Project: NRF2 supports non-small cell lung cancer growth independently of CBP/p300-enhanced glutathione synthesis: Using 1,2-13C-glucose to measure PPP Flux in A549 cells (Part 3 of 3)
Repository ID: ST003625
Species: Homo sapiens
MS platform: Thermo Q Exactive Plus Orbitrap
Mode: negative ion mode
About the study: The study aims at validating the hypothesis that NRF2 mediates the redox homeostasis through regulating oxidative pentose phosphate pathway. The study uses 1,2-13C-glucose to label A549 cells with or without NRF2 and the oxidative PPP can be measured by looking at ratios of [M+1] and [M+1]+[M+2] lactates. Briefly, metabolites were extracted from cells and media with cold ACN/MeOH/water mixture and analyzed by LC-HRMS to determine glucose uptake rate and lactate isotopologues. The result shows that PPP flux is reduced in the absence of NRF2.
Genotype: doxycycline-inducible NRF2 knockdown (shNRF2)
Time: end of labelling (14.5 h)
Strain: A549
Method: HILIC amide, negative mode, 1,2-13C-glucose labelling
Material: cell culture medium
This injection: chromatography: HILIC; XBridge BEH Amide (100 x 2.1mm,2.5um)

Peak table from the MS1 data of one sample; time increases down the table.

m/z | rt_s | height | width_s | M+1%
357.175 | 64 | 7.8e4 | 3 | -
116.971 | 64 | 7.8e4 | 3 | -
410.195 | 64 | 7.7e4 | 2 | -
121.028 | 64 | 1.2e6 | 2 | 9
232.924 | 64 | 1.3e5 | 6 | -
129.018 | 64 | 7.8e4 | 5 | -
171.138 | 64 | 5.4e5 | 63 | -
347.199 | 64 | 3.2e5 | 3 | 22
385.173 | 64 | 2.3e5 | 2 | 28
119.946 | 64 | 2.2e5 | 8 | -
271.228 | 64 | 5.4e5 | 4 | 19
335.146 | 64 | 7.1e4 | 2 | -
181.123 | 64 | 7.0e4 | 2 | -
143.070 | 65 | 2.6e5 | 10 | -
313.931 | 65 | 1.5e5 | 6 | -
229.144 | 65 | 8.3e4 | 6 | -
384.179 | 65 | 8.1e4 | 3 | -
463.291 | 65 | 1.0e5 | 3 | -
235.953 | 65 | 8.0e5 | 7 | -
267.160 | 65 | 1.5e5 | 3 | -
116.933 | 65 | 1.9e5 | 8 | -
110.974 | 65 | 1.5e5 | 4 | -
143.990 | 65 | 1.4e5 | 7 | -
62.243 | 66 | 3.1e5 | 149 | -
182.045 | 66 | 2.1e5 | 3 | -
227.165 | 66 | 2.0e5 | 6 | -
134.864 | 66 | 1.7e5 | 11 | -
147.962 | 66 | 9.4e4 | 4 | -
249.970 | 66 | 8.4e5 | 139 | -
337.906 | 66 | 5.9e5 | 65 | -
415.234 | 66 | 1.7e5 | 3 | -
198.850 | 66 | 1.2e5 | 4 | -
194.855 | 66 | 3.5e5 | 4 | -
478.229 | 66 | 1.0e5 | 2 | -
125.899 | 66 | 7.3e4 | 7 | -
129.990 | 66 | 3.3e5 | 5 | -
169.876 | 66 | 2.2e5 | 2 | -
112.039 | 66 | 8.7e4 | 6 | -
150.055 | 66 | 8.5e4 | 2 | -
267.037 | 66 | 8.4e4 | 2 | -
